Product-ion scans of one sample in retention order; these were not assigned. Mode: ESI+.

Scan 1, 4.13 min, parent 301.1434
64.0459:4
199.0755:7
199.1117:15
213.1268:4
223.1116:8
241.1220:100
242.1254:8
301.1435:21

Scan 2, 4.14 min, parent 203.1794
64.0454:3
64.0493:4
67.0547:4
69.0704:5
81.0703:22
91.0547:4
93.0702:14
95.0858:59
105.0701:19
107.0857:34
109.1013:39
119.0856:19
121.1012:23
123.1169:8
133.1011:22
135.1163:4
147.1166:45
148.1198:3
161.1323:17
175.1115:3
175.1479:10
203.1793:100

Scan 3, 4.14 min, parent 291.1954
55.0549:48
67.0548:42
79.0546:44
81.0703:86
83.0860:34
91.0546:44
93.0702:39
95.0859:39
97.1014:37
105.0701:39
107.0858:53
117.0699:34
119.0856:100
121.0650:28
125.0959:28
131.0854:39
133.1012:31
135.0805:43
145.1011:50
147.0802:76
161.0958:43
273.1844:37

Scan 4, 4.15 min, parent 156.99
53.9398:5
72.9376:4
74.9380:28
78.9974:5
92.9484:10
97.0079:13
106.9921:34
110.0714:4
113.9638:4
115.9642:100
125.0025:42
126.9553:6
133.9745:19
142.0778:3

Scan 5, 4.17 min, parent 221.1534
55.0549:10
69.0704:14
79.0546:29
81.0703:40
83.0858:10
91.0544:16
93.0702:100
95.0495:24
95.0858:36
105.0701:31
107.0857:84
109.1011:13
119.0856:32
121.1010:15
133.1010:15
143.0850:10
147.1167:14
161.1322:42
185.1327:20
203.1429:13
203.1791:37
221.1533:43

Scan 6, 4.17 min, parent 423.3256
81.0702:60
95.0859:78
107.0858:71
109.1013:52
119.0853:43
121.1012:46
135.1164:56
145.1010:29
149.1323:32
159.1168:29
163.1478:35
173.1322:37
187.1477:31
189.1634:40
201.1639:41
215.1792:31
229.1944:32
239.1792:30
281.2274:56
285.1844:27
377.3207:100
423.3266:58

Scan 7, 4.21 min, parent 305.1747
55.0548:32
57.0342:100
67.0548:33
79.0546:25
81.0703:61
93.0702:38
95.0496:62
95.0859:24
97.1015:26
107.0855:43
109.0649:71
121.1010:24
131.0854:25
133.0647:25
135.0804:55
137.0597:34
149.0959:29
151.0748:45
161.0593:46
175.0750:62
287.1651:43
305.1732:53

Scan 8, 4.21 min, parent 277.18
55.0549:10
67.0548:19
69.0704:12
79.0547:16
81.0703:32
83.0859:9
91.0546:9
93.0702:30
95.0859:22
105.0700:10
107.0857:23
109.0650:11
109.1014:11
111.0442:11
111.0807:7
119.0855:13
121.1012:18
133.1011:13
135.1167:16
137.0596:100
147.1166:11
149.1324:10

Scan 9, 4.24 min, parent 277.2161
55.0549:23
63.8985:30
67.0548:41
69.0704:28
79.0547:40
81.0703:66
83.0861:19
93.0702:75
95.0858:47
105.0700:22
107.0858:54
109.0650:19
109.1011:23
119.0854:29
121.1012:47
133.1011:24
135.1167:53
137.0596:100
147.1167:21
149.1325:23
161.1323:17
277.2157:30

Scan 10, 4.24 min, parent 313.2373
55.0548:30
57.0705:14
67.0549:63
69.0705:70
79.0546:38
81.0703:85
83.0858:24
91.0545:14
93.0703:92
95.0859:91
97.0651:29
97.1013:44
105.0701:23
107.0858:49
109.1013:54
119.0855:40
121.1013:100
125.0961:14
135.1167:34
137.0960:77
139.1112:43
218.8681:25

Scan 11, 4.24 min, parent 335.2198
79.0551:4
81.0702:10
93.0701:4
95.0854:6
105.0701:6
107.0858:7
109.0646:5
110.9242:4
121.1003:5
133.1008:10
145.1003:5
147.1167:4
149.0949:4
159.1168:6
173.0543:5
186.9364:5
236.1867:4
275.2004:5
335.2185:100

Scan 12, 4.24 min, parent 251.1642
67.0547:18
81.0703:37
83.0494:20
93.0703:15
95.0495:18
95.0859:30
105.0700:15
109.0649:17
119.0856:14
125.0596:21
133.1008:15
145.1010:36
147.1166:100
157.1010:20
163.1114:19
173.1324:18
175.1113:50
187.1475:26
205.1583:62
215.1423:25
233.1532:58
251.1639:19

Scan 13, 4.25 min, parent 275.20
55.0549:22
64.0664:34
67.0549:25
69.0704:16
79.0546:18
81.0703:36
83.0859:19
91.0545:40
93.0701:34
95.0859:39
105.0701:66
107.0860:34
109.1014:16
119.0856:73
121.1013:28
131.0855:26
133.1012:79
145.1006:30
147.1167:73
159.1165:22
161.1322:18
275.2000:100

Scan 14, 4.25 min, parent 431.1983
195.0915:9
220.0867:100
221.0904:8
237.1131:22
313.1443:52
314.1473:5
431.1970:79

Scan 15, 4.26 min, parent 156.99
53.9397:4
72.9377:4
74.9380:31
78.9976:5
92.9484:10
97.0079:13
106.9921:31
110.0715:4
113.9639:4
114.9653:3
115.9642:100
125.0025:38
126.9553:5
133.9503:3
133.9746:19
142.0775:3

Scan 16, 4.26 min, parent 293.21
55.0549:23
67.0548:41
69.0704:20
71.0863:27
79.0547:27
81.0704:46
91.0546:22
93.0701:44
95.0495:42
95.0858:40
105.0701:19
107.0856:42
109.1014:21
119.0856:25
121.1013:23
131.0853:22
133.1011:24
145.1008:26
149.0964:20
151.1116:75
275.2001:22
293.2110:100

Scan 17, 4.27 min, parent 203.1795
55.0548:5
57.0705:8
67.0548:11
69.0704:12
81.0703:44
84.9599:15
91.0544:9
93.0703:15
95.0859:66
105.0701:69
107.0857:30
109.1014:56
119.0855:48
121.1010:24
123.1170:14
133.1011:65
147.1166:90
157.1009:8
161.1324:30
175.1121:8
175.1477:16
203.1793:100

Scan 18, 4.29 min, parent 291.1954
55.0550:29
57.0342:26
67.0548:34
79.0547:41
81.0704:60
93.0704:42
95.0861:35
97.1016:23
105.0702:34
107.0859:46
109.0650:52
117.0702:24
119.0857:53
121.0651:25
121.1014:31
131.0855:52
133.1013:26
135.0804:100
145.1012:36
147.0801:32
273.1846:26
291.1937:37

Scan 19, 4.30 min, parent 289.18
55.0550:6
57.0342:19
67.0548:7
79.0547:8
81.0704:6
91.0546:6
97.1015:5
105.0702:6
107.0495:6
107.0858:6
109.0652:5
109.1013:5
119.0857:12
121.0650:6
131.0856:5
135.0805:10
147.0803:6
159.0804:27
161.0959:6
233.1534:10
271.1692:14
289.1796:100

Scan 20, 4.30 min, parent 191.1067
93.0701:2
105.0701:5
105.9630:6
107.0859:7
111.0442:4
119.0492:5
121.0649:5
121.1011:4
131.0855:5
133.1013:6
135.0804:38
145.1013:11
147.1168:4
149.0963:4
149.1321:3
158.0722:3
163.0275:3
163.1116:21
173.0960:21
173.1326:5
176.0832:12
191.1066:100

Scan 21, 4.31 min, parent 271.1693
55.0550:5
57.0341:6
67.0549:4
79.0549:3
81.0704:4
93.0703:3
117.0700:6
119.0856:5
135.0804:7
145.1010:5
147.0803:3
159.0804:100
160.0835:5
173.0961:7
185.0959:10
197.0957:4
211.1117:6
215.1427:6
253.1588:6
271.1691:63

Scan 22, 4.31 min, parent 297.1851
69.0704:15
81.0704:23
93.0702:17
95.0858:40
107.0859:31
109.1014:35
121.1013:39
123.0807:24
135.0809:17
135.1168:100
147.0808:21
147.1167:47
163.0752:66
177.0910:64
189.0909:82
199.1120:17
203.1065:67
213.1278:18
227.1062:32
241.1224:33
255.1378:35
297.1852:71

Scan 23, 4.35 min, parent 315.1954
95.0858:6
107.0859:5
121.1011:15
123.0804:5
123.1168:16
135.0800:13
147.0804:8
161.0960:6
163.0752:88
164.0791:5
165.1273:100
166.1306:6
175.0755:5
177.0908:6
185.0965:5
189.0909:35
229.1220:14
297.1828:9
315.1946:12

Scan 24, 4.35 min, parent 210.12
147.0439:4
153.0545:32
154.0578:5
163.0753:7
168.0779:100
169.0813:21
178.0982:4
179.0700:8
181.0859:4
194.0934:36
195.0970:10

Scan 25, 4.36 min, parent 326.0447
95.0857:7
162.0671:6
165.0906:6
177.0913:18
193.0859:72
194.0891:6
208.1093:61
237.0337:7
267.0442:13
268.0487:5
269.0601:10
282.0677:9
295.0402:13
310.0624:100
311.0659:25

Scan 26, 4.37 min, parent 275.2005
67.0546:29
69.0704:26
79.0547:25
81.0703:51
91.0545:52
93.0701:38
95.0858:42
105.0700:81
107.0855:30
109.0650:19
109.1017:25
119.0855:85
121.1013:28
131.0854:37
133.1012:96
145.1010:34
147.1167:83
149.0965:29
159.1169:31
161.1322:24
163.1119:21
275.2002:100

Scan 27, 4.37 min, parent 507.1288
130.0413:7
131.0490:10
147.0442:5
148.0517:6
151.0751:14
153.0182:5
161.0598:5
162.0673:28
257.0441:100
258.0483:8
270.0519:6
285.0390:14
286.0468:68
287.0540:29
297.0399:8
387.0865:17
415.0809:74
416.0851:9
432.0837:13
447.1071:44
448.1107:7
507.1284:10

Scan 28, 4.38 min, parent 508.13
130.0414:7
131.0493:10
148.0520:7
151.0753:14
161.0596:6
162.0674:26
257.0443:100
258.0479:27
270.0518:6
285.0394:15
286.0467:66
287.0529:40
288.0576:7
297.0392:7
387.0862:15
388.0892:7
415.0810:56
416.0846:30
432.0840:9
447.1073:35
448.1107:20
508.1315:6

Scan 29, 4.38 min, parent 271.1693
55.0550:10
81.0703:11
95.0859:27
109.1014:25
131.0489:7
137.0598:21
151.0753:16
159.0806:14
163.0751:57
175.0753:13
177.0909:46
187.0751:18
189.0908:18
201.0910:75
211.1480:7
215.1066:40
228.1145:13
229.1221:30
239.1421:10
242.1299:21
256.1453:14
271.1692:100

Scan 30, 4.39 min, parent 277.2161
57.0706:13
67.0548:14
69.0704:10
79.0547:17
81.0703:21
83.0860:9
93.0702:30
95.0858:21
105.0701:11
107.0857:21
109.1016:11
111.0805:10
119.0855:10
121.1012:23
133.1014:11
135.1167:16
147.1165:11
149.1323:11
179.1065:9
235.1691:100
236.1728:8
277.2155:12

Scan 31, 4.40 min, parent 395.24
98.0967:100
182.1539:15
235.1303:5
311.1168:52
312.1234:6
335.2188:6
395.2373:4

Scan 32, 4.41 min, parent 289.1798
55.0548:9
95.0858:9
99.0806:9
106.0864:8
109.1013:7
137.0596:23
159.0804:11
163.0751:29
175.0753:8
177.0907:34
185.0963:13
189.0909:18
191.1057:13
201.0907:25
203.1066:100
204.1098:7
215.1072:7
229.1219:6
231.1381:11
271.1693:20
273.1487:15
289.1800:31

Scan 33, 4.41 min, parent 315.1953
81.0702:6
95.0858:7
107.0857:6
119.0858:7
121.1012:13
123.0805:6
123.1169:16
135.0803:14
145.0643:7
147.0804:9
161.0958:8
163.0752:89
165.1273:100
166.1304:5
171.0801:5
175.0753:5
177.0911:8
189.0908:34
229.1221:21
255.1370:5
297.1848:9
315.1934:10

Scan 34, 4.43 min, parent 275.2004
55.0549:33
63.8957:28
67.0548:38
79.0546:32
81.0704:37
91.0545:43
93.0702:39
95.0858:35
105.0701:70
107.0493:40
107.0856:49
109.1013:27
119.0856:65
121.1012:21
131.0855:25
133.1011:72
145.1010:28
147.1167:65
149.0959:44
159.1166:27
161.1320:26
275.2002:100

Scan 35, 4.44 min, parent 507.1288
64.9962:9
131.0492:7
147.0439:6
148.0517:7
151.0751:9
162.0675:18
257.0439:100
258.0477:10
270.0515:3
285.0391:10
286.0469:39
287.0539:17
297.0384:3
387.0847:8
415.0809:39
416.0842:3
432.0831:8
447.1075:30
448.1119:3
507.1284:27

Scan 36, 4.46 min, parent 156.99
53.9398:4
72.9376:4
74.9380:30
78.9975:5
92.9485:10
97.0079:11
106.9921:27
110.0714:5
113.9637:4
115.9642:100
125.0025:35
126.9553:5
133.9745:20

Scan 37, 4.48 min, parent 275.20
55.0549:25
67.0547:20
69.0704:24
81.0703:48
91.0545:31
93.0701:32
95.0859:40
105.0701:78
107.0857:33
109.1012:20
119.0856:72
121.0649:21
121.1013:26
131.0856:28
133.1010:70
145.1010:37
147.1166:84
157.1009:21
159.1167:44
161.1322:25
173.1325:20
275.2001:100

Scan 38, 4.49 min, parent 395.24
98.0967:100
182.1539:17
311.1169:56
312.1180:3
335.2169:4
395.2384:4

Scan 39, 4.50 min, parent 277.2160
55.0185:19
55.0549:37
57.0705:20
67.0548:45
69.0704:30
79.0547:55
81.0703:65
83.0859:29
91.0545:27
93.0702:100
95.0858:57
105.0699:30
107.0856:68
109.1014:25
111.0804:45
119.0854:34
121.1012:52
133.1010:38
135.1168:41
147.1169:26
149.1322:32
277.2155:38

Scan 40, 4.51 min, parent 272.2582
57.0705:15
58.0658:38
71.0860:10
85.1015:5
104.0708:58
135.0802:2
272.2579:100

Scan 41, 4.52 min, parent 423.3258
81.0703:31
95.0858:52
107.0858:31
109.1013:44
119.0856:32
121.1011:42
133.1011:23
135.1169:32
145.1009:27
147.1171:22
149.1325:31
161.1327:26
163.1479:23
173.1321:21
187.1477:28
189.1636:25
201.1640:23
215.1793:27
239.1794:23
281.2264:40
377.3200:100
423.3260:45

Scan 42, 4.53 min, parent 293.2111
55.0548:26
67.0548:36
69.0704:20
71.0860:54
79.0548:22
81.0703:37
83.0860:20
91.0546:24
93.0702:44
95.0495:32
95.0858:45
99.0806:25
107.0492:22
107.0856:24
109.1014:20
119.0855:19
121.1011:19
133.1010:20
151.1116:100
161.0960:24
163.1116:28
177.1271:33

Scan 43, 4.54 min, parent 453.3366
93.0703:34
95.0859:78
105.0701:34
107.0858:75
109.1013:52
119.0856:64
121.1012:62
123.1170:29
133.1010:57
135.1168:29
145.1010:42
147.1168:39
159.1168:63
161.1325:33
173.1321:35
175.1483:40
187.1480:63
189.1638:86
201.1637:100
213.1631:36
215.1796:45
219.1739:30

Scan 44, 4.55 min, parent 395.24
98.0967:100
182.1537:18
195.0992:9
311.1170:59
312.1187:5
335.2194:9
395.2404:19

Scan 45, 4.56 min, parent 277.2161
55.0549:24
67.0548:41
69.0704:30
79.0547:47
81.0703:58
83.0859:24
91.0545:21
93.0702:100
95.0858:51
97.0650:12
105.0700:20
107.0857:66
109.1013:27
111.0806:21
119.0856:24
121.1012:69
133.1012:31
135.1167:67
147.1167:20
149.1323:32
161.1322:12
277.2157:32

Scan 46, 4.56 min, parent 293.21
55.0549:12
67.0548:15
71.0861:15
79.0546:9
81.0703:19
83.0860:10
91.0546:9
93.0702:13
95.0495:47
95.0858:22
105.0701:9
107.0857:11
109.1015:11
119.0856:13
133.1011:12
137.0960:9
145.1009:9
149.0961:12
151.1116:100
163.1117:17
177.1272:11
293.2109:12

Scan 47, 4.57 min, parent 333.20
93.0700:9
95.0858:11
107.0861:10
113.9638:27
119.0859:11
133.1014:9
163.1110:9
217.1197:9
245.1513:13
333.2030:100

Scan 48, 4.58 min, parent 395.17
66.0019:4
95.0855:3
98.0968:100
182.1538:20
195.0993:5
311.1172:53

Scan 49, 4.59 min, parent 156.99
72.9377:4
73.0290:7
74.9380:30
78.9974:4
92.9484:11
97.0079:10
106.9922:24
113.9640:3
115.9642:100
125.0025:34
126.9553:4
133.9746:20
142.0775:3

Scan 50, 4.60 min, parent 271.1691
69.0702:3
81.0701:2
83.0497:6
97.0651:14
119.0489:2
143.0853:2
145.1010:9
159.0802:13
169.1010:27
171.1167:4
173.0961:3
183.1166:3
185.0960:5
197.1319:5
211.1112:3
211.1474:6
213.1277:4
225.1627:3
235.1478:2
239.0343:4
253.1588:4
271.1689:100

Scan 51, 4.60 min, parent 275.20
55.0548:18
67.0548:27
69.0704:24
79.0546:22
81.0702:37
91.0546:45
93.0702:26
95.0858:36
105.0700:79
107.0856:34
119.0855:73
121.1012:22
131.0854:24
133.1011:98
145.1009:35
147.1166:77
149.0953:18
159.1167:24
161.1321:22
173.1326:17
201.0909:77
275.2001:100

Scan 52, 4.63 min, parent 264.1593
57.0705:16
93.0337:4
95.0495:21
111.0442:11
123.0441:97
149.0232:23
166.0497:100
167.0530:4
264.1591:14

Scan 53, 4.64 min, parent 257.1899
55.0548:23
69.0704:27
81.0703:21
83.0859:25
121.0651:46
131.0856:25
145.1012:49
147.0802:39
157.1007:27
159.0807:49
159.1167:36
161.0958:69
171.1168:20
173.0961:100
175.1119:21
183.1167:21
187.1115:54
199.1479:24
201.1272:35
239.1790:20
240.0963:24
257.1896:61

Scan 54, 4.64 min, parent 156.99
53.9398:3
72.9376:4
74.9381:31
78.9975:5
92.9485:10
97.0079:10
106.9922:25
110.0714:3
115.9642:100
125.0025:32
126.9554:4
133.9746:20

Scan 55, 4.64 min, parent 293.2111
55.0186:27
55.0549:22
67.0548:46
69.0704:33
79.0546:31
81.0703:100
83.0860:29
91.0546:22
93.0702:51
95.0494:36
95.0859:52
105.0701:34
107.0857:45
109.0650:33
109.1014:34
111.0807:29
119.0857:35
121.1013:22
133.1011:33
137.0957:23
147.1163:27
151.1115:30

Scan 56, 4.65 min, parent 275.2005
55.0549:29
67.0548:47
69.0705:35
79.0547:36
81.0704:63
91.0546:56
93.0703:53
95.0859:42
105.0701:82
107.0858:44
109.1015:21
119.0857:86
121.1012:32
131.0854:31
133.1011:100
135.1167:19
145.1009:27
147.1167:70
159.1167:24
161.1322:24
173.1322:19
275.2003:69

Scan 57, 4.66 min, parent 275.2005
55.0549:24
67.0548:32
69.0704:24
79.0547:22
81.0703:48
91.0545:45
93.0702:33
95.0859:30
105.0701:74
107.0858:34
109.1014:17
119.0856:77
121.1013:22
131.0855:26
133.1011:100
145.1011:34
147.1167:70
149.0959:23
159.1167:25
161.1322:20
173.1320:18
275.2003:90

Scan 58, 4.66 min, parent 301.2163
69.0704:7
81.0701:16
95.0859:8
109.1013:14
119.0855:8
121.1013:6
123.1169:22
139.1120:6
147.0802:100
149.0957:26
157.1009:6
159.0803:7
161.0961:16
173.0961:15
175.1113:8
185.0957:6
187.1118:20
189.1267:6
213.1279:8
283.1699:13
283.2040:8
301.2154:14

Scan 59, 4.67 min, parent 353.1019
57.0704:6
67.0548:9
79.0547:6
81.0703:15
93.0701:7
95.0857:11
135.0439:100
135.1167:7
160.0516:27
161.0593:17
163.0390:9
173.0600:7
175.0388:23
185.0597:10
203.0703:19
219.0807:15
247.0753:21
259.0746:8
275.0699:15
277.0858:29
305.0799:19
317.0810:19

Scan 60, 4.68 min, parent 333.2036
95.0497:7
107.0855:6
109.1014:6
119.0856:6
145.1013:6
149.0970:6
159.1163:6
161.1329:6
238.0611:6
245.1507:6
275.1150:6
333.2032:100

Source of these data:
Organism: Euphorbiaceae
MS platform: Q-Exactive Plus
Preparation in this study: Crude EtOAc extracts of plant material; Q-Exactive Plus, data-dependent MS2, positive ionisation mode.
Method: Q-Exactive Plus, ddMS2, positive mode
Extract: ethyl acetate
Material: plant crude extract
Setting: New Caledonia
Dataset: New Caledonian Euphorbiaceae part1
Keywords: euphorbiaceae, new-caledonia
Accession: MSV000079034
